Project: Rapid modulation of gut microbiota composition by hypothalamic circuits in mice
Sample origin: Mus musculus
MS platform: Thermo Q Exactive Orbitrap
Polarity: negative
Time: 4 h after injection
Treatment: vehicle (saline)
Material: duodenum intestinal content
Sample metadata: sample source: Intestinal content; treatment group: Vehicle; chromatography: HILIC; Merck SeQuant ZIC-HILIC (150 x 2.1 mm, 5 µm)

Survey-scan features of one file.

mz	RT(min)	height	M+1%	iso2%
263.0579	4.71	5.2e4	-	-
137.0255	4.71	5.2e4	-	-
162.8951	4.71	4.5e4	-	-
237.0620	4.71	3.3e4	-	-
141.0320	4.71	2.5e4	-	-
87.0094	4.76	3.3e5	-	-
168.0160	4.76	2.5e5	-	-
128.9843	4.76	1.3e5	-	-
162.9835	4.76	1.0e5	-	-
204.0885	4.76	8.7e4	-	-
347.1350	4.76	8.3e4	-	-
721.5043	4.76	6.5e4	-	-
182.9244	4.76	6.4e4	-	-
125.0005	4.76	6.2e4	-	-
138.0572	4.76	5.2e4	-	-
187.0986	4.76	4.4e4	-	-
352.1077	4.76	4.4e4	-	-
158.0106	4.76	4.1e4	-	-
305.0335	4.76	3.8e4	-	-
68.9958	4.82	9.6e5	-	-
134.8664	4.82	6.1e5	-	-
291.0832	4.82	5.1e5	12	-
66.0098	4.82	4.0e5	-	-
250.0681	4.82	3.8e5	-	-
281.0544	4.82	3.0e5	-	-
83.0255	4.82	2.9e5	-	-
182.9980	4.82	2.8e5	-	-
211.0467	4.82	2.5e5	-	-
245.0779	4.82	1.8e5	-	-
96.0099	4.82	1.8e5	-	-
228.9852	4.82	1.8e5	-	-
223.0502	4.82	1.6e5	-	-
316.0498	4.82	1.6e5	-	-
289.0150	4.82	1.4e5	-	-
430.2079	4.82	1.3e5	-	-
702.3662	4.82	1.2e5	42	-
144.9930	4.82	1.1e5	-	-
308.0731	4.82	1.1e5	-	-
236.0604	4.82	1.0e5	-	-
218.0132	4.82	9.1e4	-	-
72.9933	4.82	8.9e4	-	-
82.9465	4.82	7.5e4	-	-
73.9708	4.82	6.5e4	-	-
329.0728	4.82	5.9e4	-	-
186.0420	4.82	5.8e4	-	-
399.1662	4.82	5.8e4	-	-
85.0048	4.82	5.7e4	-	-
155.8754	4.82	5.6e4	-	-
417.1991	4.82	5.0e4	-	-
140.9875	4.82	4.9e4	-	-
109.0420	4.82	4.9e4	-	-
225.0464	4.82	4.5e4	-	-
118.0524	4.82	4.1e4	-	-
151.9999	4.82	3.7e4	-	-
203.0373	4.82	3.5e4	-	-
163.0161	4.82	3.2e4	-	-
154.0157	4.82	3.1e4	-	-
128.9343	4.87	8.8e5	-	-
570.3109	4.87	6.0e5	32	-
175.0257	4.87	5.9e5	-	-
259.0223	4.87	3.8e5	-	-
182.9828	4.87	3.7e5	-	-
169.0516	4.87	3.7e5	-	-
99.0097	4.87	3.1e5	-	-
142.9998	4.87	2.5e5	-	-
297.0463	4.87	2.3e5	-	-
286.0414	4.87	1.7e5	-	-
228.9826	4.87	1.7e5	-	-
350.1282	4.87	1.6e5	-	-
261.0193	4.87	1.2e5	-	-
96.9611	4.87	1.1e5	-	-
100.0049	4.87	1.0e5	-	-
195.0342	4.87	1.0e5	-	-
118.9054	4.87	1.0e5	-	-
140.9973	4.87	9.6e4	-	-
107.0247	4.87	9.4e4	-	-
236.0053	4.87	9.2e4	-	-
177.0414	4.87	8.9e4	-	-
210.0414	4.87	8.8e4	-	-
138.0209	4.87	8.7e4	-	-
268.0307	4.87	8.6e4	-	-
212.9993	4.87	8.6e4	-	-
243.9924	4.87	8.4e4	-	-
167.0571	4.87	8.1e4	-	-
308.0812	4.87	7.9e4	-	-
243.0093	4.87	7.4e4	-	-
126.0209	4.87	6.9e4	-	-
304.0496	4.87	6.7e4	-	-
138.9719	4.87	6.6e4	-	-
403.1980	4.87	5.7e4	-	-
138.8615	4.87	5.6e4	-	-
69.0095	4.87	5.2e4	-	-
205.0722	4.87	4.8e4	-	-
103.0411	4.87	4.7e4	-	-
189.0414	4.87	4.3e4	-	-
415.1614	4.87	4.3e4	-	-
165.0207	4.87	4.1e4	-	-
153.0239	4.87	3.8e4	-	-
139.0161	4.87	3.7e4	-	-
311.0622	4.87	2.9e4	-	-
164.9951	4.87	2.8e4	-	-
404.1929	4.93	7.2e5	14	-
245.1143	4.93	5.9e5	-	-
231.9319	4.93	3.1e5	-	-
136.8644	4.93	2.8e5	-	-
738.5091	4.93	2.7e5	51	-
211.0021	4.93	2.1e5	-	-
241.0125	4.93	1.9e5	-	-
255.0884	4.93	1.7e5	-	-
440.1695	4.93	1.7e5	-	-
237.0255	4.93	1.7e5	-	-
122.9771	4.93	1.5e5	-	-
740.5235	4.93	1.3e5	-	-
359.1578	4.93	1.3e5	-	-
191.0204	4.93	1.2e5	-	-
166.0156	4.93	1.0e5	-	-
367.0496	4.93	9.7e4	-	-
208.9863	4.93	9.7e4	-	-
116.9085	4.93	9.5e4	-	-
760.4088	4.93	9.0e4	-	-
308.1100	4.93	9.0e4	-	-
138.0321	4.93	7.5e4	-	-
251.0410	4.93	7.4e4	-	-
196.9767	4.93	7.4e4	-	-
105.0241	4.93	7.3e4	-	-
238.0207	4.93	7.0e4	-	-
110.9770	4.93	6.6e4	-	-
325.1842	4.93	6.5e4	-	-
707.3167	4.93	6.1e4	-	-
395.1344	4.93	5.7e4	-	-
363.1301	4.93	5.6e4	-	-
417.1771	4.93	5.5e4	-	-
88.0046	4.93	5.2e4	-	-
392.1387	4.93	5.2e4	-	-
160.8981	4.93	5.0e4	-	-
127.0050	4.93	4.9e4	-	-
294.0288	4.93	4.8e4	-	-
189.0048	4.93	4.6e4	-	-
234.9600	4.93	4.4e4	-	-
310.9321	4.93	3.7e4	-	-
187.9424	4.93	3.4e4	-	-
375.1314	4.98	2.6e5	-	-
225.0079	4.98	1.4e5	-	-
159.0310	4.98	1.2e5	-	-
183.0007	4.98	1.1e5	-	-
530.2789	4.98	1.0e5	-	-
204.0704	4.98	9.3e4	-	-
447.1298	4.98	8.8e4	-	-
165.0315	4.98	8.2e4	-	-
140.0366	4.98	7.7e4	-	-
239.0599	4.98	6.8e4	-	-
126.9063	4.98	6.2e4	-	-
156.0063	4.98	6.2e4	-	-
199.0384	4.98	5.6e4	-	-
223.0465	4.98	5.2e4	-	-
159.0674	4.98	5.1e4	-	-
121.0308	4.98	5.1e4	-	-
164.0478	4.98	5.1e4	-	-
136.0527	4.98	4.7e4	-	-
144.0677	4.98	4.6e4	-	-
88.9886	4.98	4.6e4	-	-
136.0163	4.98	4.0e4	-	-
271.0048	4.98	3.6e4	-	-
146.0372	4.98	3.5e4	-	-
63.9926	4.98	2.7e4	-	-
115.9220	4.98	2.5e4	-	-
291.0984	5.04	1.8e5	-	-
756.3413	5.04	1.2e5	-	-
110.0260	5.04	9.4e4	-	-
61.9864	5.04	9.1e4	-	-
209.0673	5.04	9.0e4	-	-
742.3594	5.04	5.6e4	-	-
126.9543	5.04	5.1e4	-	-
152.9970	5.04	5.0e4	-	-
274.9861	5.04	3.9e4	-	-
133.0155	5.09	5.6e5	-	-
333.0941	5.09	3.7e5	-	-
357.0553	5.09	3.3e5	-	-
390.0982	5.09	2.2e5	-	-
371.0056	5.09	2.1e5	-	-
527.1639	5.09	1.7e5	-	-
373.0028	5.09	1.3e5	-	-
200.0570	5.09	1.3e5	-	-
151.0765	5.09	1.2e5	-	-
539.1807	5.09	1.1e5	-	-
229.0098	5.09	9.0e4	-	-
298.0616	5.09	7.3e4	-	-
122.0261	5.09	6.5e4	-	-
244.0591	5.09	6.0e4	-	-
183.0559	5.09	5.7e4	-	-
569.3333	5.09	4.6e4	-	-
715.5136	5.09	4.4e4	-	-
119.0250	5.09	2.9e4	-	-
187.0037	5.15	2.9e5	-	-
197.0322	5.15	2.5e5	-	-
108.0215	5.15	1.5e5	-	-
664.3027	5.15	1.2e5	-	-
265.0188	5.15	1.1e5	-	-
278.9690	5.15	1.0e5	-	-
126.0322	5.15	8.2e4	-	-
189.0005	5.15	7.9e4	-	-
325.0424	5.15	5.2e4	-	-
68.9955	5.20	7.9e5	-	-
269.0662	5.20	2.1e5	-	-
91.9906	5.20	1.5e5	-	-
273.1089	5.20	8.7e4	-	-
615.3401	5.20	7.2e4	-	-
255.2326	5.20	7.1e4	-	-
118.0172	5.20	6.8e4	-	-
74.0376	5.20	4.3e4	-	-
194.9896	5.20	3.3e4	-	-
150.9990	5.26	2.7e5	-	-
229.0060	5.26	1.9e5	-	-
714.5093	5.26	1.3e5	-	-
188.0936	5.26	1.1e5	-	-
503.1553	5.26	8.2e4	-	-
158.0469	5.26	8.2e4	-	-
325.2387	5.26	4.6e4	-	-
173.0576	5.31	8.4e5	6	-
163.0623	5.37	2.3e5	-	-
85.0300	5.37	1.7e5	-	-
220.9629	5.37	5.8e4	-	-
155.0475	5.37	4.2e4	-	-
212.9996	5.37	4.1e4	-	-
229.0872	5.37	3.4e4	-	-
71.7951	5.37	2.7e4	-	-
134.8664	5.42	3.4e5	-	-
401.1568	5.42	1.7e5	-	-
366.9849	5.42	9.6e4	-	-
280.2365	5.42	3.7e4	-	-
660.3068	5.48	2.1e5	-	-
180.9918	5.48	1.7e5	-	-
136.8643	5.48	1.5e5	-	-
208.0106	5.48	1.2e5	-	-
133.0103	5.48	1.0e5	-	-
111.0101	5.53	2.4e5	-	-
91.0274	5.53	1.5e5	-	-
453.3060	5.53	3.4e4	-	-
90.9808	5.58	1.4e5	-	-
688.3039	5.58	5.4e4	-	-
185.0574	5.58	4.5e4	-	-
380.1753	5.58	2.9e4	-	-
164.0520	5.64	2.9e4	-	-
172.0988	5.69	3.4e4	-	-
291.0180	5.75	5.4e4	-	-
313.2386	5.75	4.0e4	-	-
408.0906	5.80	2.9e5	-	-
473.1461	5.80	2.9e5	-	-
91.0284	5.80	1.2e5	-	-
168.9822	5.80	9.9e4	-	-
180.0346	5.80	5.0e4	-	-
514.6059	5.86	1.0e5	-	-
480.2759	5.86	4.2e4	-	-
514.2336	5.91	5.0e5	-	-
513.9743	5.91	1.6e5	-	-
271.1275	5.91	9.2e4	-	-
129.0742	5.91	3.5e4	-	-
255.9948	5.91	3.4e4	-	-
128.5745	5.97	8.5e5	-	-
515.3197	5.97	3.8e5	-	-
128.8252	5.97	2.2e5	-	-
514.5920	5.97	1.4e5	-	-
498.2497	5.97	5.6e4	-	-
79.9548	5.97	4.9e4	-	-
556.3325	6.02	2.2e5	-	-
547.2934	6.02	1.6e5	-	-
79.9562	6.02	6.7e4	-	-
312.9992	6.07	7.4e5	-	-
91.9907	6.07	1.4e5	-	-
281.2488	6.07	3.3e4	-	-
254.0152	6.13	7.5e5	9	-
132.9931	6.13	6.2e5	-	-
182.9818	6.13	3.8e5	-	-
528.2624	6.13	3.3e5	-	-
230.9985	6.13	3.0e5	-	-
147.0309	6.13	2.9e5	-	-
193.0184	6.13	1.4e5	-	-
96.0099	6.13	9.3e4	-	-
113.0006	6.13	7.7e4	-	-
125.0369	6.13	3.9e4	-	-
400.2796	6.13	3.3e4	-	-
126.0321	6.13	2.8e4	-	-
192.0674	6.13	2.8e4	-	-
203.0681	6.18	9.8e5	-	-
68.9958	6.18	7.3e5	-	-
86.0001	6.18	6.9e5	-	-
91.0016	6.18	6.7e5	-	-
175.0257	6.18	6.5e5	-	-
134.8664	6.18	3.4e5	-	-
154.9998	6.18	3.2e5	-	-
66.0097	6.18	2.5e5	-	-
71.0139	6.18	2.4e5	-	-
136.8643	6.18	1.8e5	-	-
231.9319	6.18	1.6e5	-	-
204.0341	6.18	1.2e5	-	-
253.0752	6.18	1.2e5	-	-
83.0255	6.18	9.9e4	-	-
169.0516	6.18	9.0e4	-	-
96.9610	6.18	5.5e4	-	-
84.9912	6.18	5.3e4	-	-
172.0274	6.18	4.3e4	-	-
88.0045	6.18	3.3e4	-	-
199.0385	6.24	7.8e5	-	-
555.2739	6.24	5.0e5	40	-
247.0935	6.24	4.0e5	-	-
170.9437	6.24	3.7e5	-	-
226.0574	6.24	2.8e5	-	-
762.3887	6.24	2.8e5	-	-
135.0327	6.24	2.2e5	-	-
718.3602	6.24	1.6e5	-	-
229.0059	6.24	1.2e5	-	-
493.2937	6.24	7.2e4	-	-
392.1751	6.24	6.4e4	-	-
101.0255	6.24	3.8e4	-	-
172.0989	6.24	3.8e4	-	-
140.0112	6.24	3.0e4	-	-
84.0096	6.24	2.7e4	-	-
690.3193	6.29	8.2e4	-	-
852.3345	6.29	4.8e4	-	-
110.0009	6.29	4.6e4	-	-
380.1754	6.29	4.2e4	-	-
140.9873	6.29	3.4e4	-	-
509.2884	6.35	1.4e5	-	-
714.5097	6.35	7.1e4	43	-
561.1662	6.35	6.6e4	-	-
375.2755	6.35	4.4e4	-	-
118.0173	6.35	4.3e4	-	-
91.0207	6.35	3.1e4	-	-
221.0306	6.35	2.8e4	-	-
507.2731	6.40	4.6e5	-	-
706.3135	6.40	3.7e5	28	-
279.6143	6.40	1.4e5	-	-
228.9815	6.40	1.1e5	-	-
511.3030	6.40	6.4e4	-	-
776.5596	6.40	5.9e4	-	-
92.0107	6.40	5.5e4	-	-
145.0518	6.40	5.2e4	-	-
142.0521	6.40	4.6e4	-	-
774.5474	6.45	3.8e5	-	-
748.5308	6.45	1.3e5	43	-
94.0054	6.45	5.4e4	-	-
191.0105	6.45	4.5e4	-	-
222.0272	6.45	3.4e4	-	-
746.5145	6.51	4.9e5	33	-
750.5478	6.51	2.6e5	41	-
722.5150	6.51	2.1e5	47	-
704.2987	6.51	1.7e5	45	-
90.9933	6.51	6.5e4	-	-
244.9858	6.51	3.4e4	-	-
528.2987	6.56	3.3e5	-	-
483.2729	6.62	8.8e5	23	-
790.5422	6.62	2.6e5	52	-
762.5107	6.62	2.3e5	64	-
764.5257	6.62	2.1e5	59	-
738.5091	6.67	6.7e5	51	-
189.0048	6.67	4.7e5	-	-
161.0103	6.67	1.6e5	-	-
168.9822	6.67	1.2e5	-	-
144.0677	6.67	3.2e4	-	-
740.5241	6.73	7.6e5	-	-
179.0029	6.73	7.8e4	-	-
857.5218	6.73	6.4e4	-	-
714.5093	6.79	7.5e5	-	-
91.9909	6.84	2.2e5	-	-
353.0339	6.84	7.8e4	-	-
61.9883	6.89	6.6e5	-	-
514.5951	6.89	2.5e5	31	-
80.9655	6.89	2.4e5	-	-
514.2111	6.89	2.4e5	-	-
139.0082	6.89	2.1e5	-	-
135.0326	6.89	2.0e5	-	-
271.1274	6.89	1.3e5	-	-
861.5537	6.89	1.1e5	-	-
515.3198	6.94	6.8e5	-	-
128.8252	6.94	3.6e5	-	-
833.5197	6.94	3.2e5	-	-
514.9705	6.94	9.7e4	-	-
79.9564	6.94	8.0e4	-	-
496.2712	7.00	2.0e5	-	-
514.4267	7.00	6.2e4	-	-
126.0321	7.00	4.9e4	-	-
243.1714	7.05	5.6e5	-	-
248.0801	7.05	4.0e5	-	-
433.2362	7.05	1.5e5	-	-
73.0296	7.11	1.9e5	-	-
85.0300	7.16	9.3e5	-	-
132.8690	7.16	8.1e5	-	-
318.9630	7.16	6.7e5	14	65
297.0462	7.16	6.6e5	-	-
208.9864	7.16	5.3e5	-	-
134.8664	7.16	4.6e5	-	-
71.0139	7.16	4.6e5	-	-
383.0468	7.16	3.4e5	-	-
199.9974	7.16	3.3e5	-	-
365.0363	7.16	2.9e5	-	-
182.9975	7.16	2.2e5	-	-
83.0142	7.16	2.2e5	-	-
101.0254	7.16	1.8e5	-	-
337.0411	7.16	1.6e5	-	-
347.0258	7.16	1.4e5	-	-
